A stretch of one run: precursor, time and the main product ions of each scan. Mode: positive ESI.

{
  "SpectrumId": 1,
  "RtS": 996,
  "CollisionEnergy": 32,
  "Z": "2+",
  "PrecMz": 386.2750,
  "mz": [431.2464,239.0204,57.0700,71.0856,164.9842,95.0858,339.1954,357.2106,487.2739,81.0698],
  "intensity": [10000,6421,4600,4365,4050,3896,3635,3406,3018,2854]
}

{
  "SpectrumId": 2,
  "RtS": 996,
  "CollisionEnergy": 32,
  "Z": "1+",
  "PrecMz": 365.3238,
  "mz": [365.3204,336.9322,218.8684,202.8730,220.8837,337.9369,318.9211,99.0630,80.9485,203.8786],
  "intensity": [10000,7021,4243,1776,1559,1260,1234,1055,637,596]
}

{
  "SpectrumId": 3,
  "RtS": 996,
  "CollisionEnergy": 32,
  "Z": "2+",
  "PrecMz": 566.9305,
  "mz": [537.4270,231.1729,161.0946,387.2771,390.6927,98.0423,94.1809],
  "intensity": [10000,2591,2165,1527,1068,915,866]
}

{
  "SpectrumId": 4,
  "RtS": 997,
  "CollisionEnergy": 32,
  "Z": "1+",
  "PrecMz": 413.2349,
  "mz": [301.1412,357.2080,339.1999,189.0149,146.9733,337.1819,91.0537,171.0054,335.1670,80.9478],
  "intensity": [10000,6617,3993,3930,2872,2180,1833,1694,1398,1290]
}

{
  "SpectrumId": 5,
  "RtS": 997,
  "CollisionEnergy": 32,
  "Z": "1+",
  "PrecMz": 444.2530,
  "mz": [302.7949,80.9476,342.2334,128.9614,121.9609,319.1757],
  "intensity": [10000,8949,7608,7071,6322,6009]
}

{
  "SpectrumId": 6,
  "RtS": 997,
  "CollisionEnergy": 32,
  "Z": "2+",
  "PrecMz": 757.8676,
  "mz": [184.0734,598.8901,757.8635,612.9014,439.9151,916.8392,596.8972,594.8994,599.8924,299.0647],
  "intensity": [10000,4697,4065,1786,1649,1639,1407,1254,1207,1001]
}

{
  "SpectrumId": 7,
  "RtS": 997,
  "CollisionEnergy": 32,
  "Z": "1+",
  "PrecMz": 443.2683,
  "mz": [341.2353,323.2258,394.3368,107.0851],
  "intensity": [10000,6867,3413,2993]
}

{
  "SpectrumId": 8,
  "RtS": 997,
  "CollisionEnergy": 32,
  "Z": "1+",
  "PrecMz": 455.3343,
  "mz": [455.3336,80.9478,411.8680,234.8618,113.9558,202.8739,443.0084,245.0269],
  "intensity": [10000,780,588,577,498,482,441,431]
}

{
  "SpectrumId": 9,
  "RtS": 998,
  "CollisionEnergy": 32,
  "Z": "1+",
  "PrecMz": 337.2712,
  "mz": [337.2748,218.8678,202.8734,220.8831,290.9637,308.9794,219.8695,308.9029,208.8832,322.9198],
  "intensity": [10000,5962,4272,4258,3799,3606,1670,1401,1390,1204]
}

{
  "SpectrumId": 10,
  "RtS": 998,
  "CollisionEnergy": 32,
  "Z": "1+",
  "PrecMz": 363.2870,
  "mz": [363.2849,189.0057,334.9359,225.0420,80.9477,170.9938,216.8765,185.0116,265.0689,169.0151],
  "intensity": [10000,1716,1344,1313,1089,928,839,677,674,619]
}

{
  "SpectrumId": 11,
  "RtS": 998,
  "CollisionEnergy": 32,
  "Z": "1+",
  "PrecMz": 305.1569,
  "mz": [305.1580,220.8841,218.8685,202.8734,219.8753,290.9641,201.8652,67.9349,203.8803,234.8994],
  "intensity": [10000,3530,2646,2178,977,915,906,725,723,612]
}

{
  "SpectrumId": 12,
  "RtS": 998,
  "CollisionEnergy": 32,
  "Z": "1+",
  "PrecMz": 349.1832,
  "mz": [349.1829,272.9819,302.9486,320.9553,216.8724,218.8886,200.8818,139.0162,82.9444],
  "intensity": [10000,906,348,342,234,224,211,167,93]
}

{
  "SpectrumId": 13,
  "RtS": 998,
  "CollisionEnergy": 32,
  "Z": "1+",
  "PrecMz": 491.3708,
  "mz": [491.3766,211.1334,80.9480,82.9449,245.1685],
  "intensity": [10000,488,385,343,275]
}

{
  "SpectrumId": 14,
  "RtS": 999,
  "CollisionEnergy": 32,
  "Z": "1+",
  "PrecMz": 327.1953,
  "mz": [327.1935,137.0234,215.0703,105.0336,98.9843,249.1480,174.9923,80.9483,313.2016,215.1104],
  "intensity": [10000,6968,5386,2107,1186,417,332,141,127,84]
}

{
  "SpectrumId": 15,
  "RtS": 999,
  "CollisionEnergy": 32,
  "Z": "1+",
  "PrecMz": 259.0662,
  "mz": [215.0402,245.0510,185.0301,197.0308,218.8689,219.8767,167.0200,227.0466,201.0244,183.0142],
  "intensity": [10000,9775,3325,1587,1095,961,851,846,696,574]
}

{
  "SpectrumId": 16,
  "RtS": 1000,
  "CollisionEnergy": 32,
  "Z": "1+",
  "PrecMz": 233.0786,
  "mz": [106.9599,219.0261,124.9702,104.9635,201.0125,188.0021,144.0750,201.0764,144.1011,143.0715],
  "intensity": [10000,8881,8481,5963,5546,4646,4303,3977,3678,3239]
}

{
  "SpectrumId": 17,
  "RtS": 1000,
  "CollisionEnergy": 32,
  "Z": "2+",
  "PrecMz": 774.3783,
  "mz": [416.2338,360.2068,342.1974,434.2444,682.4949,341.3042,184.0736,756.5330,700.5081,378.2175],
  "intensity": [10000,8252,8179,7876,5571,4712,3901,3684,3147,2944]
}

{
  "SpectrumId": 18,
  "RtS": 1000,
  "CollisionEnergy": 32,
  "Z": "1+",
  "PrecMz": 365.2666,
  "mz": [99.0630,336.9325,218.8671,81.0526,202.8716,318.9205,138.0545,291.2877,347.3132,63.0417],
  "intensity": [10000,6495,4814,2026,1883,1716,1674,1594,1531,1448]
}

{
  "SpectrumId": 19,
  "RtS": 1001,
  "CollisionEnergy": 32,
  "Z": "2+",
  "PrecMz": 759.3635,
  "mz": [184.0734,598.8911,439.9165,185.0770,599.8898,757.8620,596.8931,381.2298,124.9998,453.9266],
  "intensity": [10000,3528,1335,1145,1080,841,611,501,482,396]
}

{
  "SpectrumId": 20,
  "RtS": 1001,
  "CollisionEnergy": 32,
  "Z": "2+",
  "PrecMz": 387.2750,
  "mz": [433.2459,57.0702,71.0857,95.0857,341.3047,241.0219,85.1012,434.2454,81.0699,109.1015],
  "intensity": [10000,9907,8096,7964,6797,6431,5977,5723,4697,4492]
}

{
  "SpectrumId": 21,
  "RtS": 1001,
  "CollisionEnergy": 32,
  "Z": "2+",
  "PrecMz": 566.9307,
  "mz": [341.3041,433.2463,387.2757,95.0856,434.2453,267.2686,507.2833,415.2356,342.1967,416.2345],
  "intensity": [10000,4866,4409,3933,3699,3337,3215,3167,3093,2732]
}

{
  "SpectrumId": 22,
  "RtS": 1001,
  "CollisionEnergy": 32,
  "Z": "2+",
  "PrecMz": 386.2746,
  "mz": [431.2462,57.0702,164.9843,71.0857,357.2088,339.1985,95.0856,341.3049,85.1014,109.1015],
  "intensity": [10000,4709,4309,4236,4089,3987,3821,3420,2722,2352]
}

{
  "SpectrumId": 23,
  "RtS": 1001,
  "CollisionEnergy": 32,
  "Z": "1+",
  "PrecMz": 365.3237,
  "mz": [365.3237,99.0629,336.9314,81.0524,218.8677,291.2859,347.3122,63.0418,202.8745,220.8831],
  "intensity": [10000,867,228,168,158,157,134,99,73,61]
}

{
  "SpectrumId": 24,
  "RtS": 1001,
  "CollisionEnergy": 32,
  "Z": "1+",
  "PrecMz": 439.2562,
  "mz": [80.9480,381.2979,302.7961],
  "intensity": [10000,181,111]
}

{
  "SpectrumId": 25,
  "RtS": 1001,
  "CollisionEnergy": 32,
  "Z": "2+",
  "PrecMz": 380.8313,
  "mz": [95.3163,95.3312],
  "intensity": [10000,7297]
}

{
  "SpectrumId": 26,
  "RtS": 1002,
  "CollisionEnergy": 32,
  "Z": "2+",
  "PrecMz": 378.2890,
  "mz": [378.2866,245.1588,112.0281,341.2327,323.2245,131.0019,223.0486,415.2741,57.0702,71.0856],
  "intensity": [10000,3481,2217,1991,1646,1526,1199,1013,1011,895]
}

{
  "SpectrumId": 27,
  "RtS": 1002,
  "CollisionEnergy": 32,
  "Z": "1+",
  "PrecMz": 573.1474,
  "mz": [573.1439,264.2702,217.8637,428.9697],
  "intensity": [10000,3335,1726,1209]
}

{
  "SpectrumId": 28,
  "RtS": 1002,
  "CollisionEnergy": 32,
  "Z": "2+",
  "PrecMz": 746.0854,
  "mz": [387.2745,341.3044,387.7764,433.2473,388.2747,507.2818,267.2686,415.2320,434.2487,342.2012],
  "intensity": [10000,9751,6064,4197,3044,2803,2756,2729,2396,1997]
}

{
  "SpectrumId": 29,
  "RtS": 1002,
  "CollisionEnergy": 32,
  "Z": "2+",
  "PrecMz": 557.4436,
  "mz": [378.2891,378.7903,245.1590,341.2309,323.2252,112.0281,131.0017,415.2708,223.0490,245.6609],
  "intensity": [10000,3110,1726,887,872,861,635,581,566,344]
}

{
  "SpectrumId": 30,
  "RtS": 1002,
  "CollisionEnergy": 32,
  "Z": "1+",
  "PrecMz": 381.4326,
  "mz": [95.3179,302.7982],
  "intensity": [10000,7735]
}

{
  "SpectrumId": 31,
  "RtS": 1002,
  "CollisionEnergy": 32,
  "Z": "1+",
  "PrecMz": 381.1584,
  "mz": [302.7651,216.2873,142.6075,54.7585,209.1699],
  "intensity": [10000,9037,7444,7009,6980]
}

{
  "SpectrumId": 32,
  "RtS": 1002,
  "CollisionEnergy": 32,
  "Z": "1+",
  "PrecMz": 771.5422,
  "mz": [357.2089,341.3054,339.1981,413.2361,431.2448,337.1827,146.9741,184.0740,335.1671,371.2271],
  "intensity": [10000,6782,6489,4812,2996,2988,1943,1683,1604,1242]
}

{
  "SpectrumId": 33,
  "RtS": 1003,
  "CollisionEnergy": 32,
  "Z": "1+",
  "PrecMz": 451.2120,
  "mz": [184.9502,341.3049,166.9847,451.2177,182.9511,164.9850,185.9505,202.9598,166.9397,136.9290],
  "intensity": [10000,1339,836,383,309,293,286,251,226,200]
}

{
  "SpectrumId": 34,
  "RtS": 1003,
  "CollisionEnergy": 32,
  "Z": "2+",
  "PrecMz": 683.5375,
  "mz": [341.3035,337.1841,357.2040,339.1959,417.2347,343.1960,665.4612,751.6545,147.0478],
  "intensity": [10000,4178,4170,3260,2917,2853,2112,2065,1944]
}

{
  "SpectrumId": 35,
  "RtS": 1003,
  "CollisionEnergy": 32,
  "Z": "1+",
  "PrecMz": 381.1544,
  "mz": [381.2975,381.0683],
  "intensity": [10000,65]
}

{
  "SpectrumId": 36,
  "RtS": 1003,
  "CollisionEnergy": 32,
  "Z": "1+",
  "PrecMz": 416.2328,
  "mz": [360.2055,342.1964,378.2216,149.9726,190.0051,386.2239,91.0545,368.2089,340.1817,338.1635],
  "intensity": [10000,5703,3933,3174,2003,1832,1790,1509,1421,1289]
}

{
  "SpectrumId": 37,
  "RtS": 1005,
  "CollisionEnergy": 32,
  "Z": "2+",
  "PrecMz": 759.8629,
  "mz": [184.0736,598.8915,599.8909,439.9172,299.0613,757.8645,185.0769,301.0602,600.8876,300.0635],
  "intensity": [10000,3989,1509,1436,1003,930,768,547,473,447]
}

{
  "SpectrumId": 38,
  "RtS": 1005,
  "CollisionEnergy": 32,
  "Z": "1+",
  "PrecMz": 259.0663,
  "mz": [245.0506,215.0401,185.0299,197.0300,219.8765,218.8710,227.0467,167.0199,201.0268,183.0144],
  "intensity": [10000,9873,3235,1344,1046,1002,967,927,710,649]
}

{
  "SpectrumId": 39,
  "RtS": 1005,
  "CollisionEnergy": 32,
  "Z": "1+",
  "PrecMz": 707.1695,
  "mz": [707.1722,184.0741,286.2698,305.6707,268.2741,90.0339],
  "intensity": [10000,587,246,203,202,189]
}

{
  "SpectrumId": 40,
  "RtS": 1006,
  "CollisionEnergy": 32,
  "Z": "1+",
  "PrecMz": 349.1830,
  "mz": [349.1828,272.9821,320.9551,200.8788,302.9459,216.8753,139.0146,218.8889,80.9476,250.9813],
  "intensity": [10000,769,356,255,237,233,213,213,158,91]
}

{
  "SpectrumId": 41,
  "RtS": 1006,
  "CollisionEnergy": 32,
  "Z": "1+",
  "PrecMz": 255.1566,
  "mz": [80.9478,241.0429,196.9567,87.0806,227.0227,212.8822,76.9334,98.9851,84.9597,223.0938],
  "intensity": [10000,9012,5780,4392,4273,4091,2980,2947,2479,2274]
}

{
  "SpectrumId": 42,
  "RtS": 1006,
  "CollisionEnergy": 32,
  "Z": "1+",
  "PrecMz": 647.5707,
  "mz": [647.5733,71.9477,172.1756],
  "intensity": [10000,403,239]
}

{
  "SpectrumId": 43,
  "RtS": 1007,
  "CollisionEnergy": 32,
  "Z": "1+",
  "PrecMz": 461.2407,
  "mz": [194.9781,341.3061,80.9480,166.9842,415.2312,113.9540,50.0474],
  "intensity": [10000,8730,3894,3442,2947,2057,1746]
}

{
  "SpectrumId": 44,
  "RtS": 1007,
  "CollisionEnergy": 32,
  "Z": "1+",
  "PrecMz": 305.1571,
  "mz": [305.1579,220.8837,218.8682,202.8735,290.9629,219.8747,201.8648,67.9351,203.8790,234.8986],
  "intensity": [10000,3257,2654,1989,961,947,844,748,682,632]
}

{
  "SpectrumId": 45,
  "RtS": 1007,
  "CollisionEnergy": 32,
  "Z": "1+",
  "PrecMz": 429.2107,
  "mz": [429.2102,317.0834,359.0277,73.0466,80.9478,184.0730,204.9601,149.0436,91.0572],
  "intensity": [10000,3103,850,387,358,353,330,244,233]
}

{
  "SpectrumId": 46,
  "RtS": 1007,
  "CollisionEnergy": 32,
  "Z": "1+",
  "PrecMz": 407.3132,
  "mz": [407.3157,136.9724,80.9477,182.9816],
  "intensity": [10000,509,256,256]
}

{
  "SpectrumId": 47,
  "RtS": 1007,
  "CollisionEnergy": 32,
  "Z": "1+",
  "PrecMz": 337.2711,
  "mz": [218.8677,337.2682,220.8834,202.8723,290.9653,308.9808,219.8731,258.8651,308.9059,203.8802],
  "intensity": [10000,7456,6743,6548,5137,4795,2313,2133,2036,1765]
}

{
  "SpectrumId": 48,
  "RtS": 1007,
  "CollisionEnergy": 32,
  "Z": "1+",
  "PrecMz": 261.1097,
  "mz": [220.8804,247.0486,217.0392,218.8701,202.8666,67.9350,102.9480,219.8772],
  "intensity": [10000,7754,5331,3564,3287,3248,2706,2521]
}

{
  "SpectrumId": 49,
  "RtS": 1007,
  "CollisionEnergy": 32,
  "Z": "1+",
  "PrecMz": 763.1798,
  "mz": [184.0732,763.1788,185.0763,86.0970,341.3098,577.5269,125.0027,186.0792,234.0840,276.7326],
  "intensity": [10000,7905,1467,997,880,867,782,685,595,582]
}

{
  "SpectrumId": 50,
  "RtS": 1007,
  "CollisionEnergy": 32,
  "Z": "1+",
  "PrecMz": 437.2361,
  "mz": [437.2309,184.0734,427.8020,86.0961,185.0767,302.8211,302.7475,51.9269,55.0040,184.0378],
  "intensity": [10000,3306,1249,366,362,316,284,202,186,141]
}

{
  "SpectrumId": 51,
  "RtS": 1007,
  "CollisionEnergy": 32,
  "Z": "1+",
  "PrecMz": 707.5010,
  "mz": [184.0740,367.2236],
  "intensity": [10000,4919]
}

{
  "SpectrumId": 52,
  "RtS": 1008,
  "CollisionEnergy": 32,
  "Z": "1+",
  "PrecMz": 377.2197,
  "mz": [296.9532,349.4076,278.9444,316.9584,314.9617,218.8680,202.8728,331.1802,346.9167,340.3992],
  "intensity": [10000,6894,6881,6489,6337,6108,5948,5366,4863,4278]
}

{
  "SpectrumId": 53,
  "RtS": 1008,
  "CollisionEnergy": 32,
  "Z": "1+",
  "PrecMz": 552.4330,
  "mz": [184.0746,460.3719,145.1020,95.0860,119.0861,133.1013,171.1182,183.1175,157.1015,109.1012],
  "intensity": [10000,9535,6670,6438,6247,6092,5155,4954,4824,4721]
}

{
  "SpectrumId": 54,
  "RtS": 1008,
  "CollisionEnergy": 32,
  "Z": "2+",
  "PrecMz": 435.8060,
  "mz": [184.0735,426.7998,427.3028,426.3028,86.0965,435.8065,259.0015,125.0002,262.2524,185.0777],
  "intensity": [10000,3748,1460,1210,1135,986,876,536,530,515]
}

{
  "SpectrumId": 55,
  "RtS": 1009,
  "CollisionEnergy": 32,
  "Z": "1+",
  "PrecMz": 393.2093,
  "mz": [393.2086,155.0111,80.9482,228.2391,112.0064,243.8127],
  "intensity": [10000,235,176,156,152,145]
}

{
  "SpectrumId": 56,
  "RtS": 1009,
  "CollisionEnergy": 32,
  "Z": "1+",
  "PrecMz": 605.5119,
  "mz": [95.0857,81.0701,109.1018,57.0704,97.1018,67.0545,83.0858,71.0857,302.8165,302.7500],
  "intensity": [10000,9777,6418,6318,6295,5916,5471,4841,4799,4423]
}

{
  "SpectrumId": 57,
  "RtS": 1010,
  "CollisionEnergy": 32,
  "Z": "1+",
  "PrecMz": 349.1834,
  "mz": [349.1826,272.9812,302.9441,320.9576,200.8790,216.8733,218.8890,139.0159,262.1045,123.1113],
  "intensity": [10000,641,277,255,204,196,193,162,84,81]
}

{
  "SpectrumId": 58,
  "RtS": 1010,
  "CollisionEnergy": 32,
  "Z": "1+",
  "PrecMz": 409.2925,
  "mz": [331.1764,223.2406,80.9484,62.0060,102.8918],
  "intensity": [10000,9337,8494,7293,6584]
}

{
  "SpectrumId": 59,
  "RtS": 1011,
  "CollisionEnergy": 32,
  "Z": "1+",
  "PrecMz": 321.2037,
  "mz": [321.2047,306.9417,222.8829,204.8726,206.8883,289.1767,188.8788,163.0071,84.9372,220.8757],
  "intensity": [10000,2573,2524,2137,1876,1296,845,768,693,685]
}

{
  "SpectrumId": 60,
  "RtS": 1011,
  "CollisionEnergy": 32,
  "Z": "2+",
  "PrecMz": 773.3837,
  "mz": [184.0739,598.8917,439.9163,757.8832,596.8924,584.9075,599.8951,612.9138,916.8369,631.6237],
  "intensity": [10000,9268,4514,3638,3499,2341,2190,2188,2126,1945]
}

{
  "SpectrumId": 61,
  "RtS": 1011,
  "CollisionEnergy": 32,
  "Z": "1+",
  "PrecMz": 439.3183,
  "mz": [439.3208,184.0734,80.9475,361.6906,208.8859],
  "intensity": [10000,347,124,123,102]
}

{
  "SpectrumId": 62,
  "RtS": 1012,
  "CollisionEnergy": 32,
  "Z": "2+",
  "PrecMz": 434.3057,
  "mz": [425.3008,425.8024,184.0736,256.0032,262.2528,434.3058,424.8055,86.0966,250.6156,237.9927],
  "intensity": [10000,4104,3042,2876,1523,1225,1075,794,597,438]
}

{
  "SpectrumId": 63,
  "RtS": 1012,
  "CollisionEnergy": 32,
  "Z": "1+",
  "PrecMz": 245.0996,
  "mz": [245.0966,230.9960,198.9700,201.0249,218.8680,105.0336,220.8851,203.8811,151.9227,216.9814],
  "intensity": [10000,3228,2661,2385,2148,1683,1360,1260,1242,1100]
}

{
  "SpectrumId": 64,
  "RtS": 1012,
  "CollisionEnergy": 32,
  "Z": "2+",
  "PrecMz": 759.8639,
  "mz": [184.0735,598.8918,599.8932,439.9165,185.0770,757.8732,405.8740,435.9234,453.9230,124.9995],
  "intensity": [10000,4082,1437,1333,869,834,567,509,457,455]
}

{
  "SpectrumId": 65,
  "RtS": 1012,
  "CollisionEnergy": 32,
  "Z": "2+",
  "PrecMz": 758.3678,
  "mz": [184.0735,598.8919,299.0614,612.9059,439.9160,596.8986,599.8850,916.8482,594.8920,359.0284],
  "intensity": [10000,2163,1065,884,795,644,616,489,483,400]
}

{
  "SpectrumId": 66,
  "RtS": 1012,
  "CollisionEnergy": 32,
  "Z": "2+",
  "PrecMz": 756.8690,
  "mz": [184.0736,598.8925,596.8856,439.9135,914.8456,291.8034,916.8382,337.2718,405.8833,594.8828],
  "intensity": [10000,6294,3430,3364,2252,1569,1531,1417,1412,1384]
}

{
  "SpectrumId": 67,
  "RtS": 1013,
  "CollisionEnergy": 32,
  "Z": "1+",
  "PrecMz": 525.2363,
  "mz": [268.9590,105.0337,286.9699,381.0852,224.9694,222.9529,242.9798,196.9742,240.9647,249.0424],
  "intensity": [10000,4629,3391,2776,2164,1951,1808,1758,1416,976]
}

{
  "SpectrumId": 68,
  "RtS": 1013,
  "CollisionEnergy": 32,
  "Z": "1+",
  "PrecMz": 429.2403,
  "mz": [173.0417,397.2926,359.0257,184.0736,285.1654,155.0310,409.0318,80.9482],
  "intensity": [10000,9401,5789,4826,4612,3215,2948,2578]
}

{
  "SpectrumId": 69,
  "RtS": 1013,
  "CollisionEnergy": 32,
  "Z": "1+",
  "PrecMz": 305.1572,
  "mz": [305.1580,220.8839,218.8682,202.8734,290.9622,201.8654,219.8749,67.9351,203.8797,51.9402],
  "intensity": [10000,3035,2393,2021,981,918,892,847,822,477]
}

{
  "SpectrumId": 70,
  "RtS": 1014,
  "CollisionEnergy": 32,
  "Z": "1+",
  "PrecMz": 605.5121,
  "mz": [605.5160,81.0699,95.0856,71.0852,57.0700,97.1009,109.1022,69.0698,327.2922,85.1008],
  "intensity": [10000,216,194,172,161,129,111,109,105,98]
}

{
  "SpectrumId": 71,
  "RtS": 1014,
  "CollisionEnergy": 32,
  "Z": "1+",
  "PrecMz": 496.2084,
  "mz": [323.3461,453.8951,184.0725,341.3558,104.1068,467.9084,315.8112,303.8108,145.1430],
  "intensity": [10000,9217,8254,4655,4622,2325,2293,2235,2039]
}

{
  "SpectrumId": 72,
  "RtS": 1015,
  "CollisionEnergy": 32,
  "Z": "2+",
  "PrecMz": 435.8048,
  "mz": [184.0735,426.7999,427.3011,86.0966,426.3033,435.8065,259.0020,262.2510,251.1231,125.0006],
  "intensity": [10000,4419,1946,1355,1284,1102,860,574,443,411]
}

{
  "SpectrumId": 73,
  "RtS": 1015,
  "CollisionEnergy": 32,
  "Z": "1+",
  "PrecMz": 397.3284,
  "mz": [121.0977,225.2565,53.9813],
  "intensity": [10000,9953,9003]
}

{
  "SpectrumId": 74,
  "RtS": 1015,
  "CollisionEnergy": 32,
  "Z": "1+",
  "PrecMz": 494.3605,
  "mz": [322.3460,269.9568,340.3589,105.0337,69.0008],
  "intensity": [10000,6553,3333,2305,1132]
}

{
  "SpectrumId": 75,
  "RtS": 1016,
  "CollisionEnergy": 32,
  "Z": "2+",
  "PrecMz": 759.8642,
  "mz": [184.0736,598.8906,439.9149,599.8956,185.0768,757.8751,596.8937,584.9067,405.8762,920.8233],
  "intensity": [10000,3948,1327,1202,1144,855,720,508,504,477]
}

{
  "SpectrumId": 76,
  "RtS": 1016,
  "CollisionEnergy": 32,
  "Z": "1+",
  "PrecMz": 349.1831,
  "mz": [349.1826,272.9804,320.9561,200.8786,216.8752,302.9452,218.8880,139.0157,80.9479,214.8937],
  "intensity": [10000,703,346,267,233,193,183,151,94,92]
}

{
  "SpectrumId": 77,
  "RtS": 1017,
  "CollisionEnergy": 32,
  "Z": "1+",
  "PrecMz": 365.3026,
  "mz": [336.9317,365.3009,218.8682,202.8739,220.8843,318.9217,337.9298,219.8711,80.9479,302.7734],
  "intensity": [10000,9673,5669,2969,2544,2013,1914,962,800,612]
}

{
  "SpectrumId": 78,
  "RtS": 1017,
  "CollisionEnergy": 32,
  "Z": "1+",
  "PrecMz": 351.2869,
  "mz": [322.9552,202.8736,220.8841,304.9427,218.8684,219.8716,274.9809,203.8755,323.9578,201.8632],
  "intensity": [10000,7402,7236,7021,7017,1610,1532,1398,1332,1262]
}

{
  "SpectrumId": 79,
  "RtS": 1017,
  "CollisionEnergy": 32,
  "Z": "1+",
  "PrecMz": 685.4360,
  "mz": [685.4310,302.7678,317.2128,302.8372],
  "intensity": [10000,260,216,161]
}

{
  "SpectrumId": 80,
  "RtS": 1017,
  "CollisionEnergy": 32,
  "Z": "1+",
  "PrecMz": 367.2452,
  "mz": [367.2410,338.9334,320.9270,80.9480,159.1184,123.1170],
  "intensity": [10000,1562,803,679,648,479]
}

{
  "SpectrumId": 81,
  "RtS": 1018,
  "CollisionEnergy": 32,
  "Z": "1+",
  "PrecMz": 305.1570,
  "mz": [305.1578,220.8839,218.8682,202.8734,290.9624,219.8747,67.9350,201.8656,203.8796,234.8993],
  "intensity": [10000,2966,2467,1959,919,864,817,814,668,468]
}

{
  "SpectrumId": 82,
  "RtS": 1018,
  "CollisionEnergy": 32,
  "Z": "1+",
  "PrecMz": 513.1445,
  "mz": [513.1413,361.9491,338.0233],
  "intensity": [10000,305,296]
}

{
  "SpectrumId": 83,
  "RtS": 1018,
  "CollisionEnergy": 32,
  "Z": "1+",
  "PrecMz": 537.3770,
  "mz": [537.3776,225.1112,59.7053,122.6096,489.3487,64.7603,174.3528,59.7108,107.6735],
  "intensity": [10000,467,286,210,193,185,172,169,165]
}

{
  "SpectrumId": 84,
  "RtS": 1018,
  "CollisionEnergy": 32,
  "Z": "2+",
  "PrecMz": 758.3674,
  "mz": [184.0735,598.8909,125.0001,435.8081,426.7979,612.9053,439.9129,596.8979,599.8898,916.8541],
  "intensity": [10000,860,515,366,356,334,332,269,235,227]
}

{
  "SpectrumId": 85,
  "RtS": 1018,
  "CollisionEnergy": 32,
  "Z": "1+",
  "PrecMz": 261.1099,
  "mz": [220.8793,247.0494,217.0398,202.8705,218.8690,219.8748],
  "intensity": [10000,6658,5555,3792,3185,3116]
}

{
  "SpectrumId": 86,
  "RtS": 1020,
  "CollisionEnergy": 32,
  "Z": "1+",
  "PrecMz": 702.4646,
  "mz": [362.1650,155.9615,184.0735,80.9481,224.0237,169.9772,190.0049,360.1545,212.0254,361.1727],
  "intensity": [10000,3643,2678,2415,1346,1305,1218,1202,1107,900]
}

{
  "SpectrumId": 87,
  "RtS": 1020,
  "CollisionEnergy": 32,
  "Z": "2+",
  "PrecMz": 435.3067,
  "mz": [184.0738,426.8003,357.2079,425.8015,339.1982,426.3017,86.0968,337.1786,184.1092,262.2543],
  "intensity": [10000,4612,3782,2010,1879,1595,1122,916,796,785]
}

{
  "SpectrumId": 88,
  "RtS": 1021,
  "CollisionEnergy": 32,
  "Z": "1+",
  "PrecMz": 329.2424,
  "mz": [329.2443,98.9842,174.9929,300.9482,294.9579,282.9384,176.9910,84.9377,144.9964,208.8849],
  "intensity": [10000,3208,689,340,338,337,253,235,214,200]
}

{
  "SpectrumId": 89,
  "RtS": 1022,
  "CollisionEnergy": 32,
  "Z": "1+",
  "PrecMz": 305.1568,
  "mz": [305.1579,220.8838,218.8683,202.8736,219.8743,290.9630,201.8661,67.9350,203.8794,234.9008],
  "intensity": [10000,3171,2681,2360,917,881,879,698,679,593]
}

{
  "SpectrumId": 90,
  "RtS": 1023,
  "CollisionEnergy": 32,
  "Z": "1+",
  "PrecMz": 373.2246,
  "mz": [283.2630,189.0067,284.2677,174.9903,341.1956,173.0118,359.2079,158.9956,170.9944,185.0107],
  "intensity": [10000,2866,2661,2111,2095,2001,1803,1307,1156,1016]
}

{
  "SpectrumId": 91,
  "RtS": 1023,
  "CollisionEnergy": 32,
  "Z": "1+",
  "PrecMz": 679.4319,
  "mz": [511.2434,455.1803,343.0553,399.1180,567.3067,340.1818,57.0702,305.0776,341.1857,249.0104],
  "intensity": [10000,2869,2644,2181,1610,781,673,396,365,318]
}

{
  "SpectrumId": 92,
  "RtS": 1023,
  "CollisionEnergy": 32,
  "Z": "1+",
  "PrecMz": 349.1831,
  "mz": [349.1829,272.9802,320.9556,302.9485,218.8888,216.8733,200.8799,139.0157,100.9493,80.9486],
  "intensity": [10000,690,300,268,260,234,209,208,73,67]
}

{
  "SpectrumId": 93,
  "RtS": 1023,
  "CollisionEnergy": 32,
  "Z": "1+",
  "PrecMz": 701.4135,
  "mz": [701.4146,359.1661,80.9478,360.1681,361.1677,363.1842,184.0728,189.0047,341.3005,185.0139],
  "intensity": [10000,1383,1355,1335,1322,1169,1138,809,655,597]
}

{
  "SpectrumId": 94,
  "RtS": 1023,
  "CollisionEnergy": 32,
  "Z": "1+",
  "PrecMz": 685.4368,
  "mz": [685.4301,317.1993,220.1598,106.9623],
  "intensity": [10000,148,132,111]
}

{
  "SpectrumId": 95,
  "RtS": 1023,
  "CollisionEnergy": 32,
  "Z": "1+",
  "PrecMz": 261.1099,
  "mz": [220.8790,247.0509,217.0388,202.8682,219.8760,102.9488],
  "intensity": [10000,5739,4718,3825,3816,2111]
}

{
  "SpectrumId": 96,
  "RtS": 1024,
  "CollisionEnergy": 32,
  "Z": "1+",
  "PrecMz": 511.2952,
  "mz": [511.2905,455.1804,343.0555,399.1176,57.0702,249.0133,305.0790,233.0370,267.0240,323.0885],
  "intensity": [10000,2517,2467,2202,961,757,200,194,177,150]
}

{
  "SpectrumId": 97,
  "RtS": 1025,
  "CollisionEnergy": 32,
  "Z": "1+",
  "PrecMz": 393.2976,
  "mz": [393.3028,188.0224,184.0277,174.0071,170.0115,198.0442,202.0365,158.0110,266.9814,310.1702],
  "intensity": [10000,742,740,637,598,483,386,377,272,240]
}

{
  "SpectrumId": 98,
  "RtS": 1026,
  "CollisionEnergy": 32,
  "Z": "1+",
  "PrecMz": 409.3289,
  "mz": [409.3291,308.1681],
  "intensity": [10000,56]
}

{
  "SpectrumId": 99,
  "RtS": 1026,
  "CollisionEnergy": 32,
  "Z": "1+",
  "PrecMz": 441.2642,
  "mz": [315.1563,413.2670,171.0062,432.3053,395.2633,184.0738,189.0174,256.0034,385.2450,176.9935],
  "intensity": [10000,2270,2249,2002,1519,1430,1356,1170,1056,1023]
}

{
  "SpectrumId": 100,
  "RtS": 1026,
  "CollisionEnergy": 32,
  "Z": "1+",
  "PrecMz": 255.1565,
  "mz": [87.0800,212.8809,80.9480,76.9330,241.0406,230.8888,227.0231,223.1337,196.9562,94.9434],
  "intensity": [10000,8241,6576,5756,4328,3968,3807,3050,2796,2736]
}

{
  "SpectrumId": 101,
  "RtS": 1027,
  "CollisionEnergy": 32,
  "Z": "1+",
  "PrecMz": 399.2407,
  "mz": [343.0547,367.2161,189.0060,57.0703,385.2315,365.2023,80.9479,361.2253],
  "intensity": [10000,7281,4776,3708,3702,3227,2814,2588]
}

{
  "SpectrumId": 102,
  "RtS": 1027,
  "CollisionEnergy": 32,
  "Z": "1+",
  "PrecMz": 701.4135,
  "mz": [701.4117,80.9479,184.0734,77.9286,363.1797,361.1689,360.1658,643.5187,77.9395,359.1624],
  "intensity": [10000,942,445,345,174,166,150,142,133,98]
}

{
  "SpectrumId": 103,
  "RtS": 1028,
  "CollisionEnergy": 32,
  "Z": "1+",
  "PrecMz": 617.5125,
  "mz": [617.5132,264.2689,250.2563,155.9083,74.0710],
  "intensity": [10000,407,222,177,172]
}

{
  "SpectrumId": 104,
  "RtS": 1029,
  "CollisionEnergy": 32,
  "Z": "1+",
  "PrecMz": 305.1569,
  "mz": [305.1581,220.8840,218.8681,202.8733,290.9632,219.8747,201.8661,67.9351,203.8790,242.9048],
  "intensity": [10000,3303,2715,2172,1018,972,892,831,701,476]
}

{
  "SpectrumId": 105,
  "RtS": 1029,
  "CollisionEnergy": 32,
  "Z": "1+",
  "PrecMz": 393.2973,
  "mz": [393.3018,149.0580,281.1740,161.1583,72.9044],
  "intensity": [10000,299,266,222,209]
}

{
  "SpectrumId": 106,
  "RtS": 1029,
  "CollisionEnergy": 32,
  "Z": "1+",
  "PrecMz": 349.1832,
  "mz": [349.1826,272.9830,320.9601,302.9453,216.8734,218.8880,200.8785,139.0153,302.8170,232.9545],
  "intensity": [10000,716,434,319,316,299,297,247,113,85]
}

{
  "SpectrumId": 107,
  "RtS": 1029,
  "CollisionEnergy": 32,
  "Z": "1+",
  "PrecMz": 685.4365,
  "mz": [685.4297,81.0680,317.2088,180.0268,262.3091],
  "intensity": [10000,149,137,111,106]
}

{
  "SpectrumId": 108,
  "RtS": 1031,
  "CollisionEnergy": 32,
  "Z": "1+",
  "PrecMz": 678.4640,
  "mz": [338.1648,190.0032,226.0408,186.0091,240.0571,171.9932,155.9620,678.4681,416.2317,336.1512],
  "intensity": [10000,1829,923,901,885,875,823,748,615,504]
}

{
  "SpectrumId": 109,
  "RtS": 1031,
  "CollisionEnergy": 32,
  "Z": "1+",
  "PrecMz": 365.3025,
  "mz": [336.9318,365.3022,218.8678,202.8729,220.8834,318.9198,337.9329,219.8707,203.8771,200.8598],
  "intensity": [10000,7646,5532,2856,2445,1835,1781,812,759,548]
}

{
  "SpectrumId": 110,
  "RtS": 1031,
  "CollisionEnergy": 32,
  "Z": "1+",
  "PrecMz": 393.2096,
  "mz": [393.2063,266.9760],
  "intensity": [10000,234]
}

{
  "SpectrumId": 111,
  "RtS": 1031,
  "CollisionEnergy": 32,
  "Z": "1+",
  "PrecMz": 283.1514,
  "mz": [89.0596,57.0703,154.9462,251.1260,133.0876,69.0700,95.0858,57.9353,251.1764,71.0854],
  "intensity": [10000,5464,5427,4706,4529,4495,4122,3932,3760,3495]
}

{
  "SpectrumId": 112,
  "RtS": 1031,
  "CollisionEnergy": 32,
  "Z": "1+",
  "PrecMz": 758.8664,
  "mz": [184.0735,86.0964,125.0001,185.0774,60.0814],
  "intensity": [10000,898,662,166,160]
}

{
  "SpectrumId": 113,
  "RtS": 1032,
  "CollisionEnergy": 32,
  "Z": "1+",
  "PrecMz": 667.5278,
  "mz": [667.5289,327.2302,341.3115,383.2559,57.0701,369.3486,412.7352],
  "intensity": [10000,262,226,176,159,150,133]
}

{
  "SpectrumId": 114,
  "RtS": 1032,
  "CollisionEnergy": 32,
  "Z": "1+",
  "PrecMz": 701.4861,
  "mz": [80.9479,643.5243,184.0738,86.0975,325.3394,112.9904],
  "intensity": [10000,2131,1722,184,156,145]
}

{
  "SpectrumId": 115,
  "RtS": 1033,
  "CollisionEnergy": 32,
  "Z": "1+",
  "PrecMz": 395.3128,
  "mz": [395.3163,363.2868,105.0329,218.8692,70.9990,304.1027],
  "intensity": [10000,1127,568,375,293,278]
}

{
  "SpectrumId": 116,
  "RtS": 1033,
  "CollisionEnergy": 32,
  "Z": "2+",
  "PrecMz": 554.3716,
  "mz": [554.3745,269.9570,522.2410,396.0995,1085.7483,105.0339,248.0819,251.9483,268.9597,523.2388],
  "intensity": [10000,8057,6577,6201,1847,1372,1318,1288,1174,1033]
}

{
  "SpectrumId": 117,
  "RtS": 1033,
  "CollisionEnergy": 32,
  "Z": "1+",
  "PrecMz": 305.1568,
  "mz": [305.1581,220.8839,218.8681,202.8735,219.8752,290.9631,201.8658,67.9350,203.8790,234.8995],
  "intensity": [10000,3420,2729,2455,983,948,941,817,680,646]
}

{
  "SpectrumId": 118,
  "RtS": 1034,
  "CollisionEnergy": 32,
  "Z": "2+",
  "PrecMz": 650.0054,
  "mz": [184.0735,338.1663,341.3038,337.2739,603.5396,95.0854,678.4604,339.1767,109.1017,335.1669],
  "intensity": [10000,5947,3547,3042,2556,2168,1713,1504,1418,1344]
}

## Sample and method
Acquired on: Thermo Q Exactive HF-X Orbitrap
Run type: pooled QC
This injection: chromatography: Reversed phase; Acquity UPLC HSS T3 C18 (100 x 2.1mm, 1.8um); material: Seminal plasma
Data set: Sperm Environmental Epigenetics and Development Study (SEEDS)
